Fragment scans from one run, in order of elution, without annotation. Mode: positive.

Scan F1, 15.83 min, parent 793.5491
793.5462 | 127
791.5763 | 102
790.5693 | 184
782.5615 | 40
778.5327 | 31
752.5060 | 50
727.5558 | 47
726.5607 | 153
725.5544 | 154
667.4910 | 43
666.4893 | 64
651.5372 | 37
622.4850 | 35
543.4875 | 95
542.4903 | 160
185.0731 | 143
184.0723 | 1000
146.9821 | 110
125.0022 | 56
121.1046 | 31

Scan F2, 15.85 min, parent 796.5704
796.5724 | 124
794.5682 | 217
794.5205 | 190
793.5860 | 223
792.5756 | 101
783.5759 | 82
782.5728 | 129
756.5529 | 46
726.5601 | 112
725.5549 | 212
667.4708 | 70
666.4940 | 90
622.4806 | 46
621.4884 | 59
543.4886 | 88
542.4907 | 112
186.0771 | 56
185.0751 | 88
184.0719 | 1000
167.9807 | 57
146.9785 | 188

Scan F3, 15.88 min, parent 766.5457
766.5564 | 192
764.5557 | 159
753.5058 | 46
752.5178 | 57
731.5386 | 35
730.5318 | 36
726.5543 | 135
725.5563 | 224
703.5640 | 47
666.4752 | 54
626.5210 | 49
625.5185 | 67
622.5016 | 45
621.4902 | 39
547.4595 | 61
542.4921 | 120
339.2749 | 40
313.2750 | 48
185.0760 | 34
184.0723 | 1000
167.9779 | 31
146.9822 | 128
125.0009 | 78

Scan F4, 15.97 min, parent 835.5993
835.5966 | 103
833.5880 | 204
832.5826 | 227
831.5852 | 34
805.5490 | 39
804.5496 | 90
768.4898 | 42
745.4772 | 37
651.5271 | 38
621.4753 | 73
546.3599 | 32
185.0765 | 75
184.0715 | 1000
146.9816 | 47
124.9969 | 57

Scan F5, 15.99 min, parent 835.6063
835.6022 | 141
833.5776 | 153
832.5804 | 203
831.5783 | 36
806.5525 | 31
805.5558 | 31
804.5494 | 88
782.5621 | 47
768.4839 | 49
725.5596 | 43
622.4837 | 35
621.4874 | 47
186.0770 | 38
185.0753 | 54
184.0722 | 1000
146.9820 | 79

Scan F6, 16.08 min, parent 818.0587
815.7068 | 94
815.5573 | 90
808.5792 | 70
806.5505 | 144
805.5507 | 281
804.5513 | 333
783.5828 | 70
782.5464 | 61
771.5012 | 52
761.4432 | 78
746.4791 | 59
745.4640 | 99
648.5043 | 85
647.4954 | 56
621.4816 | 171
185.0756 | 69
184.0719 | 1000
146.9787 | 76

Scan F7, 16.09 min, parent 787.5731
785.5790 | 80
784.5734 | 250
783.5706 | 397
186.0763 | 62
185.0758 | 196
184.0725 | 1000

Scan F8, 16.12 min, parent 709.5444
707.5423 | 308
706.5384 | 370
185.0760 | 91
184.0726 | 1000
125.0005 | 46

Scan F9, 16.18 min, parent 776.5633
776.5667 | 246
773.5279 | 78
772.5273 | 73
754.5388 | 169
728.5168 | 166
696.4620 | 54
647.5009 | 56
571.4715 | 65
545.4460 | 79
523.4648 | 60
387.2800 | 58
361.2736 | 94
185.0761 | 76
184.0717 | 1000
164.0073 | 62
146.9826 | 211
125.0000 | 69

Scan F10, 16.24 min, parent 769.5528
769.5627 | 35
767.5820 | 57
766.5702 | 56
755.5222 | 39
754.5319 | 72
733.5475 | 44
732.5493 | 81
729.5245 | 118
728.5129 | 185
707.5385 | 51
706.5363 | 117
628.5365 | 71
627.5342 | 50
622.4875 | 33
621.4890 | 34
542.4863 | 41
523.4667 | 32
313.2670 | 36
195.0028 | 30
185.0743 | 83
184.0720 | 1000
146.9802 | 215
125.0002 | 31

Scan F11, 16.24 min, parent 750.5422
750.5516 | 683
748.5237 | 243
747.5041 | 108
726.5820 | 108
706.5371 | 200
703.5687 | 150
695.4604 | 135
611.5260 | 98
610.5297 | 167
609.5214 | 279
571.4698 | 257
550.4759 | 107
549.4900 | 192
542.4745 | 129
439.2199 | 97
390.2758 | 224
387.2871 | 323
362.2756 | 111
361.2709 | 407
292.2939 | 109
279.2617 | 107
266.2877 | 135
203.1826 | 137
184.0722 | 641
146.9809 | 1000
124.9986 | 95

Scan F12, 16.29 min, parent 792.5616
792.5663 | 274
790.5698 | 261
784.5718 | 40
783.5683 | 72
782.5736 | 259
755.5330 | 125
754.5353 | 129
746.4843 | 64
733.5733 | 41
732.5431 | 103
729.4923 | 45
728.5233 | 67
726.5696 | 43
725.5558 | 44
669.4530 | 70
666.4894 | 84
652.5392 | 86
651.5271 | 141
647.4967 | 65
622.4942 | 54
621.4738 | 59
572.4628 | 46
549.4819 | 49
545.4477 | 81
543.4851 | 43
523.4714 | 74
185.0718 | 71
184.0727 | 1000
146.9802 | 106

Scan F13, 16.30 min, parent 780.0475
185.0762 | 40
184.0741 | 1000

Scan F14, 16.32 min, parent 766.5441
764.5421 | 42
755.5359 | 84
754.5356 | 135
746.4823 | 45
745.4785 | 69
733.5516 | 46
732.5588 | 109
730.5239 | 78
729.5210 | 151
728.5229 | 236
726.5479 | 40
725.5557 | 77
707.5469 | 124
706.5429 | 222
695.4624 | 43
669.4513 | 40
667.4850 | 31
666.4803 | 39
647.4991 | 42
629.5441 | 33
628.5367 | 34
627.5338 | 106
623.4869 | 37
622.4869 | 43
621.4823 | 101
572.4719 | 36
571.4660 | 31
546.4562 | 34
545.4496 | 56
523.4669 | 44
186.0718 | 36
185.0756 | 74
184.0720 | 1000
164.0037 | 50
146.9805 | 197

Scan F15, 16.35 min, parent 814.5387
812.5622 | 75
811.5961 | 272
810.5931 | 375
808.5681 | 44
805.5462 | 75
804.5469 | 81
755.5482 | 43
745.4827 | 45
728.5341 | 44
628.5338 | 46
621.4904 | 98
523.4653 | 48
187.0812 | 43
186.0768 | 130
185.0741 | 215
184.0725 | 1000
146.9835 | 55
124.9990 | 72

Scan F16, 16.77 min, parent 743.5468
734.5601 | 114
733.5577 | 260
732.5528 | 462
729.5232 | 76
728.5208 | 133
725.5530 | 41
706.5446 | 34
696.4749 | 49
695.4664 | 77
666.4806 | 32
602.5204 | 53
572.4687 | 56
571.4707 | 125
550.4911 | 36
549.4849 | 63
500.3115 | 35
313.2711 | 36
185.0747 | 69
184.0730 | 1000
146.9814 | 186

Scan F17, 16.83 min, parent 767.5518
759.5748 | 34
758.5717 | 87
756.5376 | 53
755.5372 | 232
754.5336 | 550
733.5612 | 33
732.5483 | 52
728.5201 | 37
725.5688 | 30
722.4775 | 65
721.4660 | 88
711.4348 | 31
706.5343 | 48
696.4553 | 45
628.5338 | 81
627.5371 | 147
625.5187 | 48
621.4980 | 38
598.4909 | 36
597.4904 | 125
580.5326 | 32
579.5428 | 40
577.5155 | 38
575.5078 | 102
572.4811 | 44
571.4649 | 118
550.4915 | 33
549.4863 | 57
480.3439 | 34
339.2842 | 47
239.2349 | 38
185.0770 | 85
184.0719 | 1000
146.9813 | 300
125.0016 | 44

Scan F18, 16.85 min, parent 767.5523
759.5776 | 66
758.5726 | 117
756.5470 | 69
755.5328 | 195
754.5369 | 282
745.4630 | 40
732.5572 | 68
721.4825 | 71
707.5268 | 44
696.4642 | 36
695.4568 | 64
628.5307 | 86
627.5331 | 124
598.4931 | 36
597.4827 | 89
579.5316 | 33
572.4742 | 43
571.4659 | 62
549.4866 | 39
239.2321 | 46
185.0740 | 86
184.0728 | 1000
146.9814 | 158

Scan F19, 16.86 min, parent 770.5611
768.5831 | 227
767.5801 | 141
766.5726 | 151
759.5777 | 99
758.5629 | 106
756.5491 | 106
755.5427 | 136
754.5388 | 283
733.5602 | 42
732.5452 | 91
729.4930 | 40
728.4934 | 49
628.5380 | 69
627.5299 | 138
598.4890 | 54
597.4872 | 98
579.5283 | 60
576.5018 | 49
575.5126 | 122
572.4733 | 57
571.4727 | 66
549.4854 | 77
186.0778 | 43
185.0753 | 88
184.0719 | 1000
147.9910 | 62
146.9812 | 338
123.1172 | 45
121.1007 | 50

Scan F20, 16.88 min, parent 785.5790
783.5715 | 200
782.5663 | 300
781.5530 | 106
754.5388 | 41
576.5110 | 31
185.0757 | 103
184.0729 | 1000
146.9808 | 69
124.9993 | 32

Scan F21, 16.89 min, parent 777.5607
758.5480 | 70
756.5315 | 82
755.5381 | 99
754.5496 | 130
732.5574 | 63
728.5244 | 79
721.4789 | 187
598.4911 | 133
597.4857 | 343
576.5061 | 92
575.5004 | 302
572.4794 | 78
550.4771 | 70
549.4826 | 72
439.2247 | 62
184.0731 | 713
146.9813 | 1000
124.9971 | 76

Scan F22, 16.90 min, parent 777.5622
777.5548 | 71
758.5605 | 94
755.5428 | 109
754.5370 | 290
732.5494 | 95
729.5063 | 65
728.5132 | 144
722.4750 | 85
721.4833 | 213
598.4902 | 117
597.4800 | 483
575.5015 | 368
465.2199 | 78
265.2515 | 118
184.0719 | 789
146.9816 | 1000
135.1222 | 67

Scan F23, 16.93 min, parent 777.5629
773.5250 | 50
758.5596 | 78
755.5345 | 46
754.5269 | 120
732.5468 | 89
722.4725 | 62
721.4683 | 152
598.4886 | 145
597.4833 | 323
576.4944 | 73
575.4968 | 287
465.2360 | 72
387.2907 | 57
239.2330 | 52
221.2225 | 43
184.0732 | 375
146.9819 | 1000
121.1019 | 64

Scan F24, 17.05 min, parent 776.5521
776.5538 | 183
772.4992 | 54
770.4835 | 79
759.5580 | 57
758.5566 | 65
755.5295 | 104
754.5286 | 131
721.4831 | 94
635.5395 | 65
597.4791 | 309
576.5161 | 98
575.4938 | 260
571.4589 | 83
549.4878 | 54
465.2393 | 108
441.2436 | 73
439.2154 | 85
393.2875 | 71
392.2913 | 131
385.2696 | 135
294.3091 | 54
263.2368 | 75
226.9465 | 66
185.0795 | 65
184.0714 | 223
164.9901 | 70
161.1343 | 77
146.9813 | 1000
131.0875 | 65

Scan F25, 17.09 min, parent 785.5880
785.5886 | 157
783.5718 | 140
782.5623 | 212
781.5507 | 84
780.5489 | 39
185.0746 | 74
184.0730 | 1000
146.9805 | 97
124.9986 | 36

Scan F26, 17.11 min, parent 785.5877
785.5836 | 115
783.5708 | 106
782.5651 | 147
781.5519 | 62
780.5463 | 46
185.0756 | 43
184.0725 | 1000
146.9816 | 93
124.9998 | 40

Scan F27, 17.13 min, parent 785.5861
785.5831 | 151
783.5686 | 102
782.5656 | 119
781.5511 | 82
185.0747 | 60
184.0723 | 1000
146.9808 | 84
124.9997 | 43

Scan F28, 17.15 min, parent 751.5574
751.5681 | 132
749.5189 | 107
728.5548 | 128
695.4692 | 264
571.4675 | 403
550.4833 | 277
549.4828 | 546
478.3205 | 119
313.2653 | 228
184.0705 | 312
146.9807 | 1000

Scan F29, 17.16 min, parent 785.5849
785.5839 | 131
783.5670 | 81
782.5623 | 144
781.5496 | 96
185.0747 | 71
184.0722 | 1000
146.9807 | 84
124.9989 | 58

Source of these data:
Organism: Homo sapiens
MS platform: maXis
This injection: material: lung tissue; extract: ethyl acetate:methanol:water 2:2:1; clinical group: cystic fibrosis
Dataset: Cystic Fibrosis Human lung tissue
Repository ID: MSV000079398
